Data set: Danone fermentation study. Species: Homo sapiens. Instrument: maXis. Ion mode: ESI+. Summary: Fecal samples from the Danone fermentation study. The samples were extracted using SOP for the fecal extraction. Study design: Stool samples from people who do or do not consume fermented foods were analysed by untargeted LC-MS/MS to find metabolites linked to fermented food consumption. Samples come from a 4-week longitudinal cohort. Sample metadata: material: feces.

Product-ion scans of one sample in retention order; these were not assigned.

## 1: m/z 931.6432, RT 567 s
|m/e|I(rel)|
|:-:|:-:|
|931.6483|1000|
|929.6720|84|
|902.6138|82|
|901.5988|73|
|929.1654|55|
|903.1339|51|
|902.1003|35|
|226.9459|23|
|908.1092|20|
|928.6407|18|
|879.0993|17|
|928.1496|17|
|878.5918|17|
|927.6696|16|
|420.8833|16|
|587.5548|14|
|563.3798|14|
|505.3218|13|
|624.8444|12|
|164.9182|11|
|793.5405|11|
|844.0536|11|
|924.3092|11|
|679.4094|10|
|226.9162|10|
|929.3558|10|
|895.9847|10|
|870.9465|10|
|904.1659|10|
|879.5724|9|
|929.9686|9|
|337.0892|9|
|795.5265|9|

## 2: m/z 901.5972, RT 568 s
|m/e|I(rel)|
|:-:|:-:|
|901.5986|1000|
|899.6201|104|
|878.5935|90|
|879.1043|80|
|899.1195|79|
|226.9532|57|
|87.0455|45|
|879.6004|36|
|849.5704|27|
|430.9090|23|
|899.2759|20|
|898.9224|19|
|880.1058|17|
|899.9365|17|
|448.2947|16|
|872.5811|15|
|880.2725|13|
|587.5477|12|
|738.4923|12|
|164.9192|11|
|841.5880|11|
|856.5984|11|
|898.6597|11|
|899.3858|11|
|115.0742|10|
|765.5223|10|
|505.3327|10|
|99.0820|9|
|705.4399|9|
|855.6138|9|
|899.8552|9|
|738.5351|9|
|856.1185|9|
|896.7514|9|

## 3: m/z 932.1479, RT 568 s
|m/e|I(rel)|
|:-:|:-:|
|932.1479|1000|
|930.6312|156|
|902.1024|79|
|929.1696|59|
|901.6038|48|
|929.6713|42|
|226.9499|39|
|930.1694|39|
|902.6085|34|
|903.1293|24|
|216.9190|23|
|928.6667|19|
|903.5882|17|
|87.0429|16|
|505.3479|15|
|175.1323|15|
|81.0333|14|
|371.2399|13|
|621.4315|12|
|329.1932|12|
|834.5554|12|
|904.0983|11|
|320.8626|10|
|764.5289|10|
|929.5985|10|
|588.5538|10|
|854.5814|10|
|158.9644|10|
|344.8750|10|
|430.9142|10|
|927.6676|10|
|679.4469|9|
|879.1086|9|
|902.4632|9|
|921.1684|9|
|355.2489|9|

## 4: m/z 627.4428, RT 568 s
|m/e|I(rel)|
|:-:|:-:|
|226.9527|1000|
|627.4401|590|
|186.1273|542|
|81.0317|426|
|215.1445|410|
|302.2094|375|
|625.4847|375|
|625.4186|347|
|420.8779|323|
|233.1765|295|
|313.1960|291|
|488.7762|287|
|117.0886|283|
|447.3060|275|
|247.8286|263|
|348.9242|243|
|305.8583|239|
|244.1640|235|
|621.4175|235|
|545.3869|211|

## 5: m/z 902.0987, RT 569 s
|m/e|I(rel)|
|:-:|:-:|
|902.1008|1000|
|899.1210|102|
|899.6257|97|
|878.5977|94|
|900.1292|65|
|879.0946|62|
|879.5998|55|
|226.9504|28|
|87.0453|22|
|899.2701|20|
|850.0793|19|
|880.1132|18|
|880.6010|15|
|899.9497|14|
|849.5679|13|
|362.9264|12|
|566.8865|12|
|255.1534|12|
|898.9365|12|
|899.3578|12|
|430.9109|11|
|900.2692|11|
|229.1413|10|
|117.0909|9|
|880.9896|8|
|158.9644|8|
|261.1689|8|
|898.6547|8|
|215.1469|8|
|900.0646|7|
|872.5833|7|
|533.3384|7|
|879.0071|7|
|900.0012|7|
|591.3779|7|

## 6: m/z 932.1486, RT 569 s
|m/e|I(rel)|
|:-:|:-:|
|932.1469|1000|
|930.6387|177|
|902.1037|63|
|929.1702|58|
|901.5938|50|
|929.6778|48|
|930.1793|42|
|226.9500|38|
|902.6161|28|
|928.1583|16|
|903.1137|13|
|679.4634|13|
|447.2939|12|
|563.3798|11|
|903.6115|11|
|564.3848|10|
|233.1802|10|
|738.5018|8|
|854.5881|8|
|928.8092|8|
|271.1526|8|
|157.1225|8|
|621.4213|8|
|894.5382|8|
|622.4249|7|
|893.6176|7|

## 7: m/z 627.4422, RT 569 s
|m/e|I(rel)|
|:-:|:-:|
|226.9530|1000|
|186.1253|487|
|621.4210|449|
|175.1366|410|
|625.5010|380|
|158.9667|363|
|247.8237|342|
|99.0801|321|
|244.1669|312|
|625.3943|312|
|215.1371|291|
|306.2039|291|
|273.1812|286|
|313.1947|286|
|563.3837|278|
|248.1639|273|
|445.2753|273|
|625.4223|265|
|216.9273|261|
|447.2838|261|
|345.2455|252|
|583.4031|252|
|624.9471|248|
|627.4456|244|

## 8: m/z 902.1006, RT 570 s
|m/e|I(rel)|
|:-:|:-:|
|902.1010|1000|
|899.1234|106|
|899.6226|106|
|879.0987|77|
|900.1229|63|
|878.5896|60|
|879.5908|35|
|226.9493|20|
|899.2841|19|
|87.0440|18|
|880.1072|16|
|855.6014|13|
|849.5814|12|
|899.9472|12|
|872.5775|11|
|879.0198|11|
|850.0822|10|
|498.8988|10|
|898.6634|10|
|362.9244|10|
|874.1006|9|
|900.5602|8|
|900.3293|8|
|430.9128|8|
|880.2758|8|
|899.2192|8|
|566.8850|7|
|880.5904|7|
|158.9645|7|
|899.8445|6|
|873.5909|6|
|515.3165|6|
|316.2013|6|
|422.2818|6|
|878.6984|6|

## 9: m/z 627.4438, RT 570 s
|m/e|I(rel)|
|:-:|:-:|
|625.4901|1000|
|215.1454|960|
|627.4477|955|
|158.9620|853|
|186.1254|836|
|621.4123|791|
|247.8276|729|
|505.3352|729|
|447.2851|678|
|117.0896|644|
|226.9499|644|
|563.3737|508|
|545.3667|503|
|81.0327|491|
|331.2043|480|
|157.1007|469|
|619.4049|452|
|233.1786|418|
|389.2567|418|
|445.2721|412|
|525.3522|412|
|371.2428|407|
|625.4172|401|
|255.1581|396|
|625.4451|396|
|248.1658|384|
|157.1240|378|

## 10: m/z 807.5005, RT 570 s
|m/e|I(rel)|
|:-:|:-:|
|493.3873|1000|
|337.1089|326|
|783.1992|247|
|494.3896|187|
|805.5344|148|
|807.4987|110|
|804.0731|108|
|804.5729|95|
|226.9500|93|
|338.1116|88|
|381.2566|81|
|803.6071|81|
|785.5365|75|
|784.2242|62|
|158.9629|60|
|796.3733|59|
|804.9438|57|
|782.8167|55|
|783.8663|54|
|498.9171|51|
|631.8032|51|
|781.2017|51|
|401.7643|50|
|764.1995|50|
|362.9359|49|
|783.5321|49|
|783.9207|49|
|216.9171|46|
|691.4913|45|
|754.8494|45|
|782.8574|45|
|184.8911|43|
|336.9304|43|
|777.1711|42|
|640.0149|40|

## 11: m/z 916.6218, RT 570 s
|m/e|I(rel)|
|:-:|:-:|
|916.6237|1000|
|677.9719|122|
|226.9509|116|
|893.6187|115|
|789.9941|109|
|302.2084|79|
|319.9318|75|
|914.1370|69|
|505.3468|66|
|247.9329|65|
|273.1947|65|
|233.1723|64|
|565.9585|64|
|175.1284|62|
|453.9478|60|
|912.6331|57|
|894.0945|56|
|914.6274|55|
|362.9221|53|
|621.4123|52|
|657.9783|49|
|87.0440|48|
|894.6272|48|
|321.9296|45|
|563.4003|45|
|678.9808|43|
|229.9215|42|
|341.9341|42|
|622.4084|41|
|164.9283|40|
|913.6369|39|
|433.9466|38|
|860.5876|38|
|337.1069|37|
|892.0959|37|
|679.4724|34|

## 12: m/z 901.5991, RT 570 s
|m/e|I(rel)|
|:-:|:-:|
|901.6000|1000|
|899.6220|128|
|899.1242|88|
|878.5980|74|
|879.0981|60|
|879.5999|27|
|87.0443|23|
|849.5751|16|
|898.9397|16|
|226.9508|16|
|880.1041|15|
|899.2694|14|
|899.9758|13|
|430.9059|13|
|899.9254|13|
|362.9265|12|
|850.0756|11|
|175.1287|10|
|566.8859|10|
|897.6783|8|
|200.1221|8|
|299.1396|7|
|255.1600|7|
|899.8542|7|
|183.0650|7|
|873.0869|7|
|898.1602|7|
|898.6505|7|
|399.2288|6|
|824.5253|6|
|880.5495|6|
|850.5934|6|
|587.5479|6|
|855.5868|6|
|897.6072|6|
|355.2466|6|

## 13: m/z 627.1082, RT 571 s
|m/e|I(rel)|
|:-:|:-:|
|625.4968|1000|
|244.1676|802|
|621.4182|786|
|226.9516|629|
|505.3338|588|
|273.1871|580|
|117.0890|564|
|233.1746|502|
|625.4200|469|
|158.9622|440|
|447.2958|416|
|186.1208|412|
|343.2231|391|
|81.0316|383|
|215.1470|366|
|563.3816|366|
|371.2413|346|
|583.3877|309|
|503.3167|304|

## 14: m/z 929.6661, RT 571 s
|m/e|I(rel)|
|:-:|:-:|
|929.6741|1000|
|901.5971|804|
|563.3769|403|
|795.5434|399|
|226.9495|384|
|679.4636|327|
|447.2921|322|
|902.0947|241|
|117.0879|236|
|796.5423|222|
|233.1737|217|
|371.2435|205|
|561.3498|200|
|216.9199|196|
|175.1340|186|
|158.9653|179|
|505.3321|172|
|331.2231|169|
|387.2372|155|
|389.2498|155|
|503.3195|153|
|927.6565|150|
|851.5642|141|
|853.5737|138|
|398.2696|136|
|362.9278|129|
|911.6420|124|
|925.8594|122|
|621.4258|119|
|747.6422|119|
|822.5416|119|
|892.5581|119|

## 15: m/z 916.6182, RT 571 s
|m/e|I(rel)|
|:-:|:-:|
|916.6180|1000|
|789.9896|127|
|893.6148|115|
|914.6361|101|
|226.9489|91|
|273.1862|90|
|677.9823|77|
|117.0918|71|
|302.2141|67|
|913.6283|67|
|894.1207|62|
|851.5715|61|
|679.4625|56|
|389.2452|52|
|563.3664|51|
|914.6911|50|
|565.9627|49|
|795.5427|47|
|447.2898|45|
|233.1743|45|
|247.9320|45|
|321.9251|45|
|911.6537|44|
|621.4166|42|
|864.5851|39|
|445.2786|39|
|854.5882|38|
|914.1346|36|
|789.9319|36|
|661.4391|34|
|264.1795|33|
|909.6207|33|
|294.9432|32|
|117.0614|31|
|245.9329|31|
|912.6530|30|

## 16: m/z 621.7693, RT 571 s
|m/e|I(rel)|
|:-:|:-:|
|619.0820|1000|
|619.3774|689|
|619.4055|615|
|618.7441|522|
|186.1243|234|
|247.8284|234|
|248.1648|190|
|619.7481|182|
|175.1323|170|
|215.1431|147|
|389.2483|145|
|313.1972|137|
|81.0304|132|
|351.2267|125|
|618.4023|124|
|409.2636|122|
|226.9421|121|
|115.0772|113|
|620.0697|109|
|302.2123|103|
|438.2903|99|
|117.0916|96|
|371.2419|92|
|360.2443|90|
|505.3317|90|
|233.1748|89|
|400.2606|89|
|410.2795|89|
|99.0824|87|
|573.3573|83|
|364.2477|80|
|390.2661|80|
|467.3123|80|
|305.8831|78|
|525.3264|77|
|273.1897|76|

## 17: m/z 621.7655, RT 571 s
|m/e|I(rel)|
|:-:|:-:|
|619.0787|1000|
|618.7444|830|
|619.4118|777|
|619.3782|729|
|619.7525|324|
|233.1741|268|
|117.0902|247|
|186.1257|219|
|267.1742|183|
|215.1477|161|
|389.2517|161|
|216.9206|154|
|467.3076|148|
|175.1297|141|
|247.8301|139|
|244.1640|137|
|273.1860|132|
|409.2652|123|
|438.7814|122|
|313.2015|119|
|351.2261|117|
|447.2817|115|
|496.3394|114|
|81.0317|107|
|226.9510|104|
|438.2864|100|
|618.6683|97|
|214.1371|90|
|115.0755|86|
|99.0778|85|
|380.2578|83|
|343.2231|80|
|445.2860|80|
|331.2357|79|
|565.0024|79|
|554.3710|78|

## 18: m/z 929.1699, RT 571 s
|m/e|I(rel)|
|:-:|:-:|
|929.1721|1000|
|621.4194|421|
|117.0911|255|
|389.2492|247|
|795.5471|226|
|563.3718|215|
|738.5060|175|
|226.9483|166|
|679.4594|164|
|737.5114|151|
|901.5974|145|
|853.5927|139|
|926.5906|124|
|81.0303|119|
|796.5472|104|
|927.1269|97|
|447.2957|94|
|902.6110|88|
|255.1587|87|
|735.4969|82|
|622.4189|81|
|313.1942|75|
|448.3044|75|
|911.6327|75|

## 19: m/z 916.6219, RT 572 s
|m/e|I(rel)|
|:-:|:-:|
|916.6208|1000|
|894.1234|146|
|789.9860|129|
|117.0917|96|
|226.9503|91|
|893.6100|84|
|894.6053|80|
|679.4626|71|
|677.9704|68|
|914.6259|65|
|565.9577|63|
|913.6303|63|
|418.2812|55|
|914.1335|54|
|453.9474|51|
|246.9213|49|
|795.5614|48|
|853.5861|47|
|621.3990|46|
|157.1188|44|
|244.1686|43|
|99.0794|41|
|447.3188|38|
|175.0424|36|
|430.9180|36|
|913.6832|34|
|321.9232|33|
|243.1555|32|
|911.6432|32|
|247.9387|32|
|505.3242|32|
|175.1253|30|
|331.2320|30|
|243.9425|30|
|675.9759|30|
|912.5612|30|

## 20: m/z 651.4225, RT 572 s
|m/e|I(rel)|
|:-:|:-:|
|629.0956|1000|
|628.7634|764|
|337.1027|591|
|629.4323|359|
|629.7734|98|
|648.4398|98|
|338.1024|92|
|649.4519|66|
|628.0876|64|
|226.9476|52|
|628.4382|50|
|243.9416|50|
|648.1028|43|
|630.0990|42|

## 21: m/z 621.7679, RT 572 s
|m/e|I(rel)|
|:-:|:-:|
|619.0817|1000|
|618.7476|929|
|619.4145|720|
|619.3702|622|
|619.7521|282|
|267.1772|234|
|247.8294|234|
|447.2866|194|
|117.0892|187|
|244.1648|171|
|438.2854|159|
|302.2087|152|
|233.1731|141|
|157.1236|136|
|267.8506|131|
|226.9507|124|
|81.0309|120|
|389.2505|116|
|438.7911|115|
|503.3099|115|
|101.0938|109|
|175.1341|103|
|273.1757|101|
|215.1434|98|
|496.3334|98|
|618.4187|98|
|216.9213|97|
|371.2454|97|
|409.2659|92|
|612.4105|87|
|619.5091|86|
|618.4567|82|
|331.2071|80|
|408.2607|80|
|351.2234|79|
|228.8195|76|

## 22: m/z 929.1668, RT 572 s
|m/e|I(rel)|
|:-:|:-:|
|929.1638|1000|
|737.4973|333|
|679.4639|326|
|563.3763|324|
|795.5414|313|
|447.2895|285|
|117.0914|255|
|677.4453|221|
|226.9492|206|
|621.4191|198|
|505.3293|165|
|738.5066|163|
|175.1325|150|
|853.5783|150|
|926.6512|143|
|911.6304|142|
|487.3389|140|
|186.1272|133|
|216.9244|130|
|925.6860|129|
|99.0815|125|
|273.1652|120|
|329.1999|119|
|619.3955|114|
|445.2947|107|
|835.5833|107|
|902.6116|105|
|926.0970|105|
|735.4926|102|
|792.6042|102|

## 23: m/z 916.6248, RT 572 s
|m/e|I(rel)|
|:-:|:-:|
|916.6235|1000|
|677.9784|315|
|789.9966|192|
|894.1191|86|
|99.0798|76|
|247.9355|65|
|893.6277|65|
|795.5414|61|
|737.5055|61|
|87.0447|57|
|565.9680|47|
|273.1867|46|
|244.1655|44|
|563.3747|44|
|291.2108|43|
|215.1408|42|
|914.6312|42|
|212.9187|41|
|186.1218|39|
|302.2065|39|
|216.9229|36|
|389.2526|36|
|433.9396|35|
|505.3367|35|
|865.0929|35|
|914.1594|34|
|657.9578|34|
|895.1183|34|
|226.9505|32|
|431.9463|32|
|235.1614|31|
|621.4227|31|
|184.8840|30|
|313.2095|30|
|895.6237|30|
|389.2883|29|

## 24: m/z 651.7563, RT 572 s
|m/e|I(rel)|
|:-:|:-:|
|629.0961|1000|
|628.7603|909|
|337.1029|748|
|629.4327|631|
|338.1101|200|
|629.7552|200|
|649.4319|138|
|226.9477|136|
|648.4480|89|
|628.4153|87|
|630.0988|76|
|447.9030|55|
|649.5289|49|
|649.1129|45|
|628.5563|42|

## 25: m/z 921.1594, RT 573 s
|m/e|I(rel)|
|:-:|:-:|
|917.1248|1000|
|917.6274|619|
|918.1216|472|
|916.6199|413|
|789.9901|297|
|117.0908|208|
|273.1886|191|
|321.9260|184|
|677.9783|181|
|215.1453|177|
|918.6389|175|
|186.1269|135|
|679.4689|135|
|795.5492|133|
|247.9320|106|
|226.9481|104|
|737.5040|99|
|229.9211|92|
|175.1302|90|
|565.9626|90|
|621.4115|82|
|893.6232|81|
|790.9970|79|
|362.9264|75|
|250.9108|73|
|447.2879|71|
|563.9689|69|
|389.2490|67|
|563.4028|67|
|245.9365|66|
|451.9541|66|
|244.1670|65|
|233.1702|64|
|918.5320|64|
|794.5347|62|
|320.9109|60|

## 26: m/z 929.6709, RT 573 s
|m/e|I(rel)|
|:-:|:-:|
|929.6667|1000|
|563.3746|173|
|795.5405|149|
|621.4158|147|
|679.4650|142|
|737.5025|101|
|792.6012|101|
|226.9523|100|
|447.2940|91|
|505.3367|86|
|926.6194|85|
|99.0793|84|
|331.2060|82|
|793.6065|82|
|117.0894|75|
|793.5845|75|
|738.5092|73|
|927.1854|65|
|389.2635|62|
|680.4678|62|
|796.5568|61|
|854.5815|57|
|926.6845|54|
|853.5685|53|
|928.1420|52|
|925.0780|51|
|561.3593|50|
|912.6425|50|
|244.1620|49|
|927.6532|49|

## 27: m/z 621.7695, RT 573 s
|m/e|I(rel)|
|:-:|:-:|
|619.0784|1000|
|618.7465|892|
|619.4070|668|
|438.2875|290|
|447.2917|267|
|117.0905|246|
|619.7622|235|
|228.8172|234|
|247.8320|217|
|186.1230|213|
|467.3106|192|
|429.2861|190|
|248.1665|185|
|371.2365|171|
|380.2448|167|
|351.2238|164|
|226.9510|161|
|389.2512|161|
|409.2620|145|
|216.9244|137|
|561.3534|134|
|99.0818|127|
|267.1767|124|
|313.2034|121|
|516.3485|118|
|233.1848|113|
|273.1873|113|
|438.7808|113|
|302.2069|109|
|563.3726|109|
|619.5004|108|
|325.2215|105|
|175.1295|103|
|467.8062|101|
|331.2090|98|
|553.3553|97|

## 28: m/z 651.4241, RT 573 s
|m/e|I(rel)|
|:-:|:-:|
|628.7613|1000|
|629.0963|955|
|337.1016|655|
|629.4271|513|
|338.1064|199|
|629.7642|189|
|648.1021|85|
|630.1047|77|
|648.4378|69|
|648.4680|69|
|649.4471|66|
|647.4545|64|
|226.9522|61|
|649.4090|44|
|648.7836|43|
|648.3602|41|

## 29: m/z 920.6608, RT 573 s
|m/e|I(rel)|
|:-:|:-:|
|917.1202|1000|
|916.6260|715|
|917.6282|584|
|918.1337|266|
|789.9917|244|
|918.6237|208|
|677.9760|189|
|565.9617|149|
|795.5531|147|
|679.4535|146|
|447.2998|137|
|302.2087|136|
|226.9522|129|
|247.9321|124|
|273.1870|114|
|233.1749|102|
|117.0895|97|
|321.9294|96|
|331.2318|92|
|99.0795|91|
|175.1318|88|
|621.4225|78|
|505.3380|76|
|563.3795|76|
|244.1649|75|
|186.1245|74|
|115.0746|72|
|865.6093|67|
|860.2505|64|
|302.7102|62|
|737.5076|62|
|920.6551|62|
|894.1211|58|
|853.5876|55|
|894.6260|54|
|680.4736|53|

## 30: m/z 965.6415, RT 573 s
|m/e|I(rel)|
|:-:|:-:|
|932.1482|1000|
|931.6454|996|
|932.6484|640|
|933.1477|266|
|933.6519|101|
|931.1474|77|
|965.6523|70|
|337.1006|64|
|961.6512|64|
|216.9250|59|
|962.1548|58|
|961.1652|54|
|362.9299|44|

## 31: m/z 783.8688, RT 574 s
|m/e|I(rel)|
|:-:|:-:|
|783.8725|1000|
|782.2197|120|
|781.8726|113|
|781.5215|97|
|87.0435|93|
|764.8613|76|
|337.1026|69|
|762.5126|58|
|255.1564|56|
|763.0116|53|
|764.5402|53|
|767.8484|52|
|496.3344|49|
|781.1831|49|
|99.0821|48|
|226.9467|46|
|276.8434|46|
|344.9009|43|
|365.1312|43|
|778.2659|43|
|780.6147|41|
|781.3762|41|
|719.5121|40|
|690.4848|40|
|780.5542|40|

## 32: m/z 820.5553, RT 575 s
|m/e|I(rel)|
|:-:|:-:|
|820.5536|1000|
|818.5765|139|
|797.5401|73|
|818.0691|58|
|226.9491|54|
|817.2052|37|
|798.5530|36|
|352.8040|35|
|816.0651|35|
|757.5330|34|
|817.5128|34|
|808.2303|33|
|157.1219|32|
|412.7644|32|
|798.0658|32|
|785.5131|31|
|268.9636|30|
|337.1137|30|
|808.5593|30|
|734.5477|28|
|816.9790|28|
|362.9250|27|
|391.2213|27|
|244.8386|27|
|809.5225|27|
|817.5661|27|
|177.1226|26|
|764.1642|26|
|572.3672|25|
|817.8591|25|
|817.6381|24|
|817.9298|24|
|354.2409|24|
|685.4294|24|
|184.8838|23|
|370.7390|23|

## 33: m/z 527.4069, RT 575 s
|m/e|I(rel)|
|:-:|:-:|
|226.9522|1000|
|527.4106|848|
|90.9775|311|
|243.1334|268|
|525.2950|209|
|524.8314|176|
|525.3545|169|
|524.4177|152|
|158.9649|146|
|186.9915|109|
|288.9532|99|
|252.8790|96|
|524.3278|93|
|464.3047|89|
|109.1009|86|
|142.9387|86|
|525.7819|86|
|215.1068|83|
|228.1474|79|
|525.4265|79|
|89.0556|73|
|303.1153|73|
|494.6672|73|
|352.7993|70|
|353.8035|70|
|216.0988|66|
|463.0021|66|
|162.9925|63|
|294.9401|63|
|320.8581|63|
|463.4041|63|
|208.9103|60|
|210.9103|60|
|284.8098|60|
|359.1447|60|
|485.3449|60|

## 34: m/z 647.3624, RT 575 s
|m/e|I(rel)|
|:-:|:-:|
|337.1031|1000|
|629.0913|485|
|647.3646|443|
|628.7634|395|
|629.4351|278|
|645.4600|156|
|645.4795|155|
|164.9189|112|
|645.4073|96|
|226.9485|79|
|643.4057|79|
|539.8765|77|
|508.9439|70|
|337.0449|69|
|624.4260|67|
|645.3489|67|
|361.2338|64|
|101.0749|60|
|629.8604|60|
|643.7635|60|
|317.1727|55|
|354.8965|53|
|273.2004|50|
|412.9406|50|
|632.3303|50|

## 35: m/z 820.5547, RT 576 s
|m/e|I(rel)|
|:-:|:-:|
|820.5554|1000|
|818.0800|135|
|818.5712|101|
|797.5476|91|
|764.5201|54|
|817.5360|54|
|786.0136|48|
|768.5345|41|
|226.9486|40|
|817.5805|38|
|273.1937|36|
|799.0480|35|
|818.6408|34|
|817.9517|33|
|99.0803|32|
|764.1860|31|
|243.9439|31|
|101.0675|30|
|487.3256|30|
|657.4465|29|
|818.2166|29|
|148.9809|28|
|718.4822|28|
|742.4960|28|
|798.5565|28|
|294.9369|27|
|807.6199|27|
|817.6384|27|
|818.4742|27|
|764.8666|26|
|346.7946|25|
|254.0520|25|
|195.0691|24|
|227.9593|24|

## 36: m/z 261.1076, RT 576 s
|m/e|I(rel)|
|:-:|:-:|
|90.9778|1000|
|137.0449|931|
|236.1842|862|
|161.0928|828|
|146.0752|793|
|147.0457|690|
|178.1205|586|
|204.0460|552|

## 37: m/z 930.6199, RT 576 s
|m/e|I(rel)|
|:-:|:-:|
|930.6209|1000|
|928.6547|169|
|117.0923|164|
|737.5031|155|
|563.3804|110|
|795.5499|108|
|87.0458|104|
|908.1223|100|
|907.6312|95|
|505.3349|94|
|447.2922|87|
|680.4680|85|
|679.4672|80|
|911.6141|67|
|331.2111|65|
|908.6184|65|
|928.1370|60|
|175.1325|59|
|99.0800|55|
|621.4110|54|
|389.2475|54|
|922.8105|53|
|387.2329|51|
|796.5554|51|
|927.6992|51|
|215.1650|43|
|902.1035|43|
|255.1564|43|
|797.5442|42|
|371.2380|39|
|926.6273|39|

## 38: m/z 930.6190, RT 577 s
|m/e|I(rel)|
|:-:|:-:|
|930.6274|1000|
|928.6573|114|
|928.1328|109|
|908.1166|94|
|907.6304|87|
|563.3795|80|
|908.6254|67|
|226.9480|62|
|679.4625|59|
|792.6044|56|
|621.4200|51|
|87.0445|46|
|795.5427|42|
|447.2892|32|
|909.1189|32|
|909.6230|32|
|505.3294|31|
|793.5262|26|
|117.0900|26|
|737.5146|25|
|371.2452|24|
|927.6656|24|
|175.1330|24|
|564.3816|23|
|926.7058|23|
|255.1537|22|
|216.9204|22|
|203.1212|21|
|331.2117|21|
|902.0950|21|
|911.6218|21|
|929.0576|20|
|680.4682|20|

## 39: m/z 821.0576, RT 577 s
|m/e|I(rel)|
|:-:|:-:|
|821.0590|1000|
|818.0662|155|
|797.5581|99|
|101.0694|87|
|764.5393|74|
|768.5435|63|
|818.5822|62|
|798.5549|61|
|798.0538|60|
|817.5569|55|
|785.5204|55|
|819.0753|52|
|226.9419|44|
|769.0450|42|
|157.1227|40|
|799.5202|40|
|235.1587|37|
|420.8811|37|
|790.1060|37|
|337.1019|35|
|792.0417|34|
|362.9261|32|
|817.0392|32|
|705.5214|31|
|215.1639|30|
|750.7722|30|
|806.4059|30|
|422.2772|29|
|799.0450|28|
|748.0086|28|
|470.0779|27|
|812.1936|27|
|546.9920|26|
|690.9464|26|
|353.2397|25|
|430.9037|25|

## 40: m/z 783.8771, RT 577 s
|m/e|I(rel)|
|:-:|:-:|
|783.8726|1000|
|781.5201|114|
|782.2836|79|
|764.5292|73|
|781.2149|68|
|781.8799|63|
|782.2221|41|
|621.4065|37|
|117.0913|34|
|764.8560|34|
|765.2007|34|
|365.1423|33|
|763.5344|32|
|780.5103|32|
|261.1715|31|
|735.4954|29|
|641.9414|29|
|124.0847|28|
|496.3414|27|
|345.2307|26|
|680.4601|26|
|740.2645|26|
|780.9694|25|
|781.7908|24|
|243.9421|23|
